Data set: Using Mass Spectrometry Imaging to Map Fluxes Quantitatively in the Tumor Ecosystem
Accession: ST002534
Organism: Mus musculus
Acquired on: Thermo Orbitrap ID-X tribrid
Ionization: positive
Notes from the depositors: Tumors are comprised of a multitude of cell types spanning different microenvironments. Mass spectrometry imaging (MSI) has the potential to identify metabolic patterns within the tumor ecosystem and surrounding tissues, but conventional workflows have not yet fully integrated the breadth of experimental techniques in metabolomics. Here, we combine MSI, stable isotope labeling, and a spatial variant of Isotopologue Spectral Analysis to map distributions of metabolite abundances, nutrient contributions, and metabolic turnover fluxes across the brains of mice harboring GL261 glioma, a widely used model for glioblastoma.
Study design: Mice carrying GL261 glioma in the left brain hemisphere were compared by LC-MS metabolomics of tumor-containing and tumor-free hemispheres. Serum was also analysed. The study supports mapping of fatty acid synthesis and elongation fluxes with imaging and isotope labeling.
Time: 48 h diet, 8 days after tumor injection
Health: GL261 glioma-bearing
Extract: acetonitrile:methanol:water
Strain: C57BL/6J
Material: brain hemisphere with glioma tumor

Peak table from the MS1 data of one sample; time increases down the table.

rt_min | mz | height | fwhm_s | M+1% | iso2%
13.62 | 176.868 | 4.0e3 | 14 | - | -
13.62 | 96.044 | 3.2e3 | 27 | - | -
13.62 | 194.877 | 3.1e3 | 20 | - | -
13.62 | 538.681 | 3.0e3 | 16 | - | -
13.62 | 492.692 | 2.9e3 | 16 | - | -
13.62 | 798.594 | 2.6e3 | 12 | - | -
13.62 | 232.040 | 2.4e3 | 12 | - | -
13.65 | 92.037 | 7.6e4 | 16 | - | -
13.65 | 370.754 | 7.1e4 | 12 | 4 | 38
13.65 | 328.795 | 5.1e4 | 20 | - | -
13.65 | 414.744 | 2.5e4 | 12 | - | -
13.65 | 180.871 | 2.4e4 | 10 | - | -
13.65 | 366.751 | 2.3e4 | 18 | - | -
13.65 | 292.837 | 2.2e4 | 20 | - | -
13.65 | 514.700 | 1.9e4 | 12 | - | -
13.65 | 177.879 | 1.8e4 | 12 | - | -
13.65 | 234.840 | 1.6e4 | 14 | - | -
13.65 | 452.700 | 1.5e4 | 14 | - | -
13.65 | 72.081 | 1.1e4 | 22 | - | -
13.65 | 416.742 | 1.1e4 | 12 | - | -
13.65 | 576.701 | 9.4e3 | 12 | - | -
13.65 | 676.657 | 9.1e3 | 12 | - | -
13.65 | 146.979 | 8.9e3 | 35 | - | -
13.65 | 614.657 | 8.2e3 | 14 | - | -
13.65 | 312.862 | 7.9e3 | 20 | - | -
13.65 | 454.698 | 7.6e3 | 12 | - | -
13.65 | 234.872 | 6.4e3 | 20 | - | -
13.65 | 422.717 | 6.4e3 | 18 | - | -
13.65 | 552.656 | 6.4e3 | 12 | - | -
13.65 | 376.788 | 6.0e3 | 12 | - | -
13.65 | 428.751 | 5.6e3 | 20 | - | -
13.65 | 350.818 | 5.4e3 | 16 | - | -
13.65 | 678.654 | 5.4e3 | 8 | - | -
13.65 | 374.750 | 5.4e3 | 10 | - | -
13.65 | 638.701 | 5.2e3 | 10 | - | -
13.65 | 578.699 | 4.8e3 | 10 | - | -
13.65 | 316.780 | 4.6e3 | 12 | - | -
13.65 | 554.654 | 4.4e3 | 10 | - | -
13.65 | 776.613 | 4.2e3 | 12 | - | -
13.65 | 234.866 | 4.2e3 | 14 | - | -
13.65 | 176.866 | 3.7e3 | 14 | - | -
13.65 | 636.638 | 3.5e3 | 12 | - | -
13.65 | 760.639 | 3.3e3 | 8 | - | -
13.65 | 276.832 | 3.3e3 | 8 | - | -
13.65 | 378.786 | 3.3e3 | 8 | - | -
13.65 | 180.878 | 3.1e3 | 8 | - | -
13.65 | 662.681 | 3.0e3 | 14 | - | -
13.65 | 332.790 | 3.0e3 | 16 | - | -
13.65 | 295.933 | 3.0e3 | 34 | - | -
13.65 | 612.690 | 3.0e3 | 16 | - | -
13.65 | 622.727 | 3.0e3 | 12 | - | -
13.65 | 273.922 | 2.9e3 | 28 | - | -
13.65 | 177.876 | 2.8e3 | 16 | - | -
13.65 | 652.612 | 2.8e3 | 8 | - | -
13.65 | 430.749 | 2.6e3 | 14 | - | -
13.65 | 313.944 | 2.3e3 | 24 | - | -
13.65 | 421.173 | 2.3e3 | 17 | - | -
13.69 | 254.881 | 1.8e4 | 26 | - | -
13.69 | 330.793 | 1.4e4 | 20 | - | -
13.69 | 96.927 | 1.3e4 | 10 | - | -
13.69 | 466.707 | 1.0e4 | 18 | - | -
13.69 | 315.933 | 8.7e3 | 30 | - | -
13.69 | 368.749 | 8.7e3 | 18 | - | -
13.69 | 178.975 | 6.0e3 | 10 | - | -
13.69 | 89.060 | 5.8e3 | 14 | - | -
13.69 | 566.663 | 4.0e3 | 16 | - | -
13.69 | 778.611 | 3.7e3 | 10 | - | -
13.69 | 146.165 | 3.4e3 | 40 | - | -
13.69 | 616.655 | 3.4e3 | 10 | - | -
13.69 | 666.619 | 3.3e3 | 10 | - | -
13.69 | 116.071 | 3.0e3 | 17 | - | -
13.69 | 640.699 | 2.8e3 | 12 | - | -
13.69 | 460.770 | 2.8e3 | 17 | - | -
13.69 | 490.752 | 2.6e3 | 21 | - | -
13.69 | 814.569 | 2.6e3 | 10 | - | -
13.72 | 123.964 | 1.6e4 | 28 | - | -
13.72 | 130.159 | 1.0e4 | 8 | - | -
13.72 | 131.118 | 9.0e3 | 24 | - | -
13.72 | 235.913 | 5.0e3 | 66 | - | -
13.72 | 191.091 | 3.3e3 | 16 | - | -
13.72 | 116.143 | 3.0e3 | 27 | - | -
13.72 | 590.707 | 2.3e3 | 10 | - | -
13.75 | 83.060 | 6.3e3 | 35 | - | -
13.75 | 233.915 | 4.8e3 | 54 | - | -
13.75 | 468.705 | 4.1e3 | 14 | - | -
13.75 | 96.044 | 3.6e3 | 12 | - | -
13.75 | 568.662 | 3.1e3 | 12 | - | -
13.75 | 162.009 | 3.1e3 | 40 | - | -
13.75 | 580.670 | 2.5e3 | 14 | - | -
13.78 | 100.076 | 6.0e3 | 18 | - | -
13.78 | 103.075 | 5.7e3 | 24 | - | -
13.78 | 650.645 | 3.6e3 | 18 | - | -
13.78 | 424.715 | 3.2e3 | 16 | - | -
13.78 | 550.689 | 2.8e3 | 16 | - | -
13.78 | 203.183 | 2.3e3 | 28 | - | -
13.82 | 504.759 | 8.9e3 | 14 | - | -
13.82 | 177.974 | 7.2e3 | 16 | - | -
13.82 | 158.154 | 7.0e3 | 22 | - | -
13.82 | 86.060 | 5.6e3 | 16 | - | -
13.82 | 95.060 | 5.1e3 | 26 | - | -
13.82 | 112.050 | 5.0e3 | 14 | - | -
13.82 | 115.087 | 3.8e3 | 30 | - | -
13.82 | 116.143 | 3.1e3 | 48 | - | -
13.82 | 216.925 | 2.7e3 | 28 | - | -
13.85 | 466.803 | 1.5e4 | 12 | - | -
13.85 | 158.958 | 8.4e3 | 10 | - | -
13.85 | 526.741 | 7.5e3 | 14 | - | -
13.85 | 542.715 | 6.7e3 | 10 | - | -
13.85 | 564.696 | 4.1e3 | 8 | - | -
13.85 | 350.805 | 3.3e3 | 8 | - | -
13.85 | 506.757 | 2.6e3 | 12 | - | -
13.88 | 296.847 | 1.5e4 | 12 | - | -
13.88 | 334.803 | 1.3e4 | 10 | - | -
13.88 | 488.785 | 1.3e4 | 10 | - | -
13.88 | 277.972 | 6.2e3 | 20 | - | -
13.88 | 159.061 | 5.0e3 | 16 | - | -
13.88 | 214.924 | 4.8e3 | 26 | - | -
13.88 | 452.805 | 4.4e3 | 12 | - | -
13.88 | 100.024 | 3.7e3 | 26 | - | -
13.88 | 642.767 | 2.5e3 | 10 | - | -
13.92 | 122.096 | 5.7e4 | 28 | - | -
13.92 | 173.478 | 5.4e4 | 10 | - | -
13.92 | 214.927 | 5.0e4 | 26 | - | -
13.92 | 412.873 | 4.2e4 | 12 | - | -
13.92 | 428.847 | 3.5e4 | 10 | - | -
13.92 | 81.045 | 2.6e4 | 43 | - | -
13.92 | 450.829 | 2.5e4 | 10 | - | -
13.92 | 390.891 | 2.3e4 | 10 | - | -
13.92 | 275.988 | 1.9e4 | 125 | - | -
13.92 | 472.811 | 1.7e4 | 8 | - | -
13.92 | 144.928 | 1.5e4 | 10 | - | -
13.92 | 130.159 | 1.4e4 | 26 | - | -
13.92 | 588.837 | 1.2e4 | 16 | - | -
13.92 | 312.850 | 1.2e4 | 8 | - | -
13.92 | 610.819 | 1.2e4 | 12 | - | -
13.92 | 510.767 | 1.2e4 | 6 | - | -
13.92 | 436.831 | 1.2e4 | 14 | - | -
13.92 | 179.061 | 1.1e4 | 14 | - | -
13.92 | 112.051 | 9.6e3 | 14 | - | -
13.92 | 80.049 | 9.0e3 | 26 | - | -
13.92 | 664.748 | 8.7e3 | 6 | - | -
13.92 | 280.873 | 8.4e3 | 16 | - | -
13.92 | 188.070 | 8.2e3 | 16 | - | -
13.92 | 116.070 | 8.1e3 | 8 | - | -
13.92 | 456.837 | 7.9e3 | 18 | - | -
13.92 | 89.060 | 7.3e3 | 20 | - | -
13.92 | 274.894 | 7.2e3 | 14 | - | -
13.92 | 296.876 | 7.0e3 | 14 | - | -
13.92 | 86.096 | 7.0e3 | 18 | - | -
13.92 | 252.144 | 6.9e3 | 10 | - | -
13.92 | 105.045 | 6.7e3 | 10 | - | -
13.92 | 104.037 | 6.6e3 | 18 | - | -
13.92 | 145.986 | 6.6e3 | 34 | - | -
13.92 | 494.793 | 6.4e3 | 8 | - | -
13.92 | 103.956 | 6.2e3 | 8 | - | -
13.92 | 126.055 | 6.1e3 | 36 | - | -
13.92 | 199.180 | 6.1e3 | 26 | - | -
13.92 | 97.076 | 5.9e3 | 10 | - | -
13.92 | 566.855 | 5.9e3 | 16 | - | -
13.92 | 128.082 | 5.8e3 | 16 | - | -
13.92 | 113.107 | 5.7e3 | 16 | - | -
13.92 | 97.991 | 5.6e3 | 18 | - | -
13.92 | 88.076 | 5.4e3 | 12 | - | -
13.92 | 163.133 | 5.4e3 | 16 | - | -
13.92 | 492.785 | 5.4e3 | 10 | - | -
13.92 | 452.827 | 5.0e3 | 8 | - | -
13.92 | 78.009 | 4.9e3 | 18 | - | -
13.92 | 126.091 | 4.8e3 | 41 | - | -
13.92 | 296.888 | 4.6e3 | 18 | - | -
13.92 | 132.077 | 4.5e3 | 14 | - | -
13.92 | 154.086 | 4.4e3 | 14 | - | -
13.92 | 114.055 | 4.4e3 | 22 | - | -
13.92 | 334.831 | 4.2e3 | 8 | - | -
13.92 | 182.077 | 4.2e3 | 28 | - | -
13.92 | 318.829 | 4.2e3 | 8 | - | -
13.95 | 121.966 | 3.8e4 | 80 | - | -
13.95 | 434.855 | 1.7e4 | 18 | - | -
13.95 | 144.980 | 1.4e4 | 12 | - | -
13.95 | 258.891 | 1.3e4 | 16 | - | -
13.95 | 141.051 | 8.9e3 | 14 | - | -
13.95 | 626.793 | 3.7e3 | 12 | - | -
13.95 | 96.044 | 3.1e3 | 20 | - | -
13.95 | 125.107 | 3.0e3 | 57 | - | -
13.95 | 100.112 | 2.7e3 | 18 | - | -
13.95 | 199.987 | 2.7e3 | 44 | - | -
13.95 | 127.087 | 2.5e3 | 32 | - | -
13.99 | 83.060 | 5.7e3 | 12 | - | -
13.99 | 128.953 | 5.5e3 | 12 | - | -
13.99 | 191.091 | 4.9e3 | 12 | - | -
13.99 | 414.849 | 4.4e3 | 26 | - | -
13.99 | 125.071 | 4.3e3 | 30 | - | -
13.99 | 432.847 | 3.9e3 | 20 | - | -
13.99 | 476.811 | 3.5e3 | 16 | - | -
13.99 | 292.904 | 3.4e3 | 20 | - | -
13.99 | 764.800 | 2.5e3 | 20 | - | -
13.99 | 258.978 | 2.4e3 | 127 | - | -
14.02 | 88.112 | 1.3e4 | 75 | - | -
14.02 | 454.829 | 5.4e3 | 22 | - | -
14.02 | 139.018 | 5.4e3 | 18 | - | -
14.02 | 116.071 | 4.7e3 | 12 | - | -
14.02 | 590.801 | 3.3e3 | 20 | - | -
14.02 | 634.764 | 2.9e3 | 14 | - | -
14.02 | 134.012 | 2.9e3 | 8 | - | -
14.02 | 111.092 | 2.8e3 | 38 | - | -
14.02 | 154.123 | 2.5e3 | 58 | - | -
14.02 | 200.128 | 2.4e3 | 42 | - | -
14.05 | 193.998 | 4.9e4 | 22 | - | -
14.05 | 98.984 | 3.0e4 | 129 | - | -
14.05 | 236.950 | 2.2e4 | 101 | - | -
14.05 | 128.953 | 7.9e3 | 12 | - | -
14.05 | 159.113 | 3.6e3 | 28 | - | -
14.05 | 632.801 | 3.5e3 | 10 | - | -
14.05 | 109.076 | 3.3e3 | 30 | - | -
14.05 | 590.813 | 3.3e3 | 16 | - | -
14.05 | 280.994 | 3.0e3 | 123 | - | -
14.05 | 126.066 | 2.5e3 | 61 | - | -
14.05 | 151.096 | 2.4e3 | 14 | - | -
14.09 | 235.966 | 3.0e4 | 119 | - | -
14.09 | 376.893 | 2.2e4 | 121 | - | -
14.09 | 352.928 | 1.3e4 | 12 | - | -
14.09 | 574.839 | 9.5e3 | 111 | - | -
14.09 | 131.118 | 7.2e3 | 8 | - | -
14.09 | 352.925 | 4.7e3 | 16 | - | -
14.09 | 170.117 | 3.3e3 | 16 | - | -
14.09 | 434.845 | 2.7e3 | 16 | - | -
14.09 | 198.123 | 2.3e3 | 93 | - | -
14.12 | 179.061 | 9.7e3 | 10 | - | -
14.12 | 270.148 | 8.5e3 | 22 | - | -
14.12 | 114.091 | 7.0e3 | 10 | - | -
14.12 | 159.061 | 6.4e3 | 14 | - | -
14.12 | 123.040 | 6.2e3 | 20 | - | -
14.12 | 103.075 | 5.9e3 | 10 | - | -
14.12 | 161.050 | 5.2e3 | 22 | - | -
14.12 | 164.067 | 4.9e3 | 34 | - | -
14.12 | 84.044 | 4.6e3 | 28 | - | -
14.12 | 123.080 | 3.9e3 | 22 | - | -
14.12 | 132.066 | 3.3e3 | 62 | - | -
14.12 | 137.050 | 2.5e3 | 20 | - | -
14.15 | 259.966 | 2.8e4 | 115 | - | -
14.15 | 552.857 | 1.2e4 | 115 | - | -
14.15 | 116.002 | 5.1e3 | 32 | - | -
14.15 | 139.018 | 4.9e3 | 14 | - | -
14.15 | 143.040 | 3.7e3 | 24 | - | -
14.15 | 147.113 | 3.6e3 | 32 | - | -
14.15 | 111.055 | 3.6e3 | 14 | - | -
14.18 | 120.024 | 6.1e3 | 20 | - | -
14.18 | 130.050 | 4.5e3 | 42 | - | -
14.18 | 102.055 | 4.1e3 | 24 | - | -
14.18 | 86.096 | 3.7e3 | 8 | - | -
14.18 | 728.822 | 3.1e3 | 24 | - | -
14.18 | 97.076 | 2.6e3 | 28 | - | -
14.18 | 183.102 | 2.3e3 | 20 | - | -
14.22 | 144.065 | 3.3e3 | 40 | - | -
14.22 | 235.963 | 3.0e3 | 82 | - | -
14.22 | 105.055 | 3.0e3 | 28 | - | -
14.22 | 176.962 | 2.5e3 | 32 | - | -
14.25 | 157.028 | 6.6e3 | 38 | - | -
14.25 | 134.012 | 4.4e3 | 30 | - | -
14.25 | 137.050 | 3.4e3 | 14 | - | -
14.28 | 277.972 | 9.1e3 | 12 | - | -
14.28 | 128.954 | 8.7e3 | 22 | - | -
14.28 | 236.934 | 4.5e3 | 28 | - | -
14.28 | 242.913 | 2.5e3 | 24 | - | -
14.28 | 794.754 | 2.5e3 | 67 | - | -
14.32 | 130.159 | 1.2e4 | 14 | - | -
14.32 | 191.091 | 7.5e3 | 16 | - | -
14.32 | 86.060 | 6.6e3 | 24 | - | -
14.32 | 120.024 | 6.3e3 | 10 | - | -
14.32 | 116.002 | 6.1e3 | 8 | - | -
14.32 | 164.067 | 5.2e3 | 34 | - | -
14.32 | 103.075 | 5.0e3 | 10 | - | -
14.32 | 84.044 | 4.3e3 | 8 | - | -
14.32 | 113.071 | 3.7e3 | 14 | - | -
14.32 | 125.071 | 3.6e3 | 10 | - | -
14.32 | 105.070 | 3.4e3 | 20 | - | -
14.32 | 158.958 | 3.1e3 | 26 | - | -
14.32 | 618.803 | 2.8e3 | 58 | - | -
14.35 | 193.998 | 4.4e4 | 20 | - | -
14.35 | 114.091 | 6.6e3 | 26 | - | -
14.35 | 139.018 | 5.8e3 | 18 | - | -
14.35 | 88.076 | 5.4e3 | 24 | - | -
14.35 | 102.055 | 4.9e3 | 26 | - | -
14.35 | 182.077 | 2.9e3 | 16 | - | -
14.35 | 172.116 | 2.9e3 | 40 | - | -
14.38 | 212.092 | 4.9e4 | 42 | - | -
14.38 | 198.950 | 2.9e4 | 16 | - | -
14.38 | 193.995 | 7.5e3 | 20 | - | -
14.38 | 220.932 | 6.5e3 | 28 | - | -
14.38 | 144.065 | 3.8e3 | 14 | - | -
14.38 | 171.149 | 3.4e3 | 12 | - | -
14.42 | 131.118 | 7.1e3 | 38 | - | -
14.42 | 116.071 | 4.4e3 | 12 | - | -
14.42 | 126.055 | 3.9e3 | 14 | - | -
14.42 | 111.055 | 3.4e3 | 16 | - | -
14.45 | 141.051 | 1.1e4 | 38 | - | -
14.45 | 121.086 | 9.4e3 | 64 | - | -
14.45 | 100.024 | 5.5e3 | 20 | - | -
14.45 | 198.949 | 4.5e3 | 14 | - | -
14.45 | 83.060 | 4.3e3 | 12 | - | -
14.45 | 132.102 | 4.2e3 | 28 | - | -
14.45 | 281.948 | 3.8e3 | 71 | - | -
14.45 | 198.001 | 3.2e3 | 38 | - | -
14.45 | 74.060 | 2.7e3 | 22 | - | -
14.45 | 115.086 | 2.5e3 | 22 | - | -
14.45 | 772.787 | 2.4e3 | 24 | - | -
14.48 | 161.050 | 8.2e3 | 20 | - | -
14.48 | 123.040 | 5.1e3 | 10 | - | -
14.48 | 103.075 | 4.9e3 | 10 | - | -
14.48 | 163.133 | 4.7e3 | 42 | - | -
14.48 | 280.121 | 4.4e3 | 30 | - | -
14.48 | 99.055 | 4.3e3 | 20 | - | -
14.48 | 151.097 | 3.6e3 | 42 | - | -
14.48 | 199.180 | 3.5e3 | 14 | - | -
14.48 | 199.987 | 2.6e3 | 46 | - | -
14.52 | 144.982 | 7.2e4 | 26 | - | -
14.52 | 125.071 | 4.6e3 | 14 | - | -
14.52 | 147.113 | 4.0e3 | 18 | - | -
14.52 | 97.991 | 3.6e3 | 20 | - | -
14.52 | 130.966 | 3.3e3 | 14 | - | -
14.52 | 114.055 | 3.1e3 | 10 | - | -
14.52 | 90.055 | 2.4e3 | 20 | - | -
14.55 | 144.980 | 1.2e4 | 32 | - | -
14.55 | 100.076 | 7.2e3 | 38 | - | -
14.55 | 596.821 | 6.1e3 | 111 | - | -
14.55 | 113.107 | 4.2e3 | 26 | - | -
14.55 | 173.081 | 3.6e3 | 46 | - | -
14.58 | 123.040 | 6.0e3 | 18 | - | -
14.62 | 352.928 | 1.7e4 | 50 | - | -
14.62 | 277.972 | 8.2e3 | 16 | - | -
14.62 | 220.932 | 5.7e3 | 20 | - | -
14.62 | 374.910 | 3.7e3 | 20 | - | -
14.62 | 130.086 | 3.2e3 | 28 | - | -
14.62 | 111.092 | 2.7e3 | 14 | - | -
14.65 | 161.050 | 8.6e3 | 22 | - | -
14.65 | 190.107 | 7.9e3 | 36 | - | -
14.65 | 157.028 | 6.3e3 | 16 | - | -
14.65 | 128.953 | 6.0e3 | 14 | - | -
14.65 | 159.113 | 3.7e3 | 30 | - | -
14.65 | 99.055 | 3.6e3 | 18 | - | -
14.65 | 110.060 | 3.3e3 | 38 | - | -
14.65 | 105.055 | 3.1e3 | 28 | - | -
14.65 | 171.149 | 2.9e3 | 22 | - | -
14.68 | 120.024 | 7.9e3 | 65 | - | -
14.68 | 134.012 | 4.8e3 | 28 | - | -
14.68 | 123.080 | 3.9e3 | 14 | - | -
14.68 | 90.055 | 2.6e3 | 22 | - | -
14.72 | 103.075 | 5.1e3 | 20 | - | -
14.72 | 172.116 | 3.2e3 | 38 | - | -
14.72 | 792.745 | 2.9e3 | 65 | - | -
14.72 | 114.055 | 2.7e3 | 18 | - | -
14.75 | 179.061 | 1.7e4 | 105 | - | -
14.75 | 141.051 | 1.2e4 | 30 | - | -
14.75 | 114.091 | 8.8e3 | 14 | - | -
14.75 | 190.107 | 7.1e3 | 8 | - | -
14.75 | 112.051 | 6.8e3 | 14 | - | -
14.75 | 159.061 | 6.4e3 | 42 | - | -
14.75 | 84.044 | 6.1e3 | 18 | - | -
14.75 | 83.060 | 4.6e3 | 20 | - | -
14.75 | 96.044 | 4.6e3 | 28 | - | -
14.75 | 111.055 | 4.5e3 | 16 | - | -
14.75 | 100.024 | 4.5e3 | 16 | - | -
14.75 | 125.071 | 4.1e3 | 16 | - | -
14.75 | 118.086 | 3.8e3 | 20 | - | -
14.75 | 86.096 | 3.6e3 | 34 | - | -
14.75 | 147.113 | 3.4e3 | 28 | - | -
14.75 | 109.076 | 3.1e3 | 14 | - | -
14.75 | 138.034 | 3.1e3 | 38 | - | -
14.75 | 91.054 | 2.9e3 | 16 | - | -
14.75 | 427.378 | 2.4e3 | 77 | - | -
14.78 | 98.984 | 2.8e4 | 12 | - | -
14.78 | 116.002 | 5.5e3 | 26 | - | -
14.78 | 80.049 | 4.3e3 | 16 | - | -
14.78 | 116.070 | 3.8e3 | 14 | - | -
14.78 | 74.060 | 3.1e3 | 14 | - | -
14.78 | 435.930 | 2.7e3 | 117 | - | -
14.85 | 81.045 | 9.2e3 | 12 | - | -
14.85 | 220.932 | 5.8e3 | 18 | - | -
14.85 | 88.076 | 5.2e3 | 18 | - | -
14.85 | 143.040 | 4.7e3 | 52 | - | -
14.85 | 130.050 | 3.5e3 | 10 | - | -
14.88 | 123.080 | 4.8e3 | 12 | - | -
14.88 | 74.060 | 3.9e3 | 32 | - | -
14.88 | 114.055 | 3.3e3 | 20 | - | -
14.88 | 155.070 | 3.3e3 | 16 | - | -
14.88 | 137.050 | 3.2e3 | 8 | - | -
14.88 | 105.055 | 3.0e3 | 18 | - | -
14.88 | 127.087 | 2.5e3 | 24 | - | -
14.91 | 212.092 | 4.6e4 | 67 | - | -
14.91 | 277.972 | 6.2e3 | 26 | - | -
14.91 | 236.934 | 4.1e3 | 49 | - | -
14.91 | 171.149 | 2.6e3 | 20 | - | -
14.95 | 74.096 | 1.9e4 | 10 | - | -
14.95 | 161.050 | 7.9e3 | 12 | - | -
14.95 | 100.024 | 4.9e3 | 8 | - | -
14.95 | 109.076 | 2.8e3 | 22 | - | -
14.98 | 74.096 | 6.9e4 | 12 | - | -
14.98 | 86.060 | 7.3e3 | 26 | - | -
14.98 | 128.953 | 6.1e3 | 14 | - | -
14.98 | 123.040 | 5.1e3 | 14 | - | -
14.98 | 83.060 | 4.9e3 | 10 | - | -
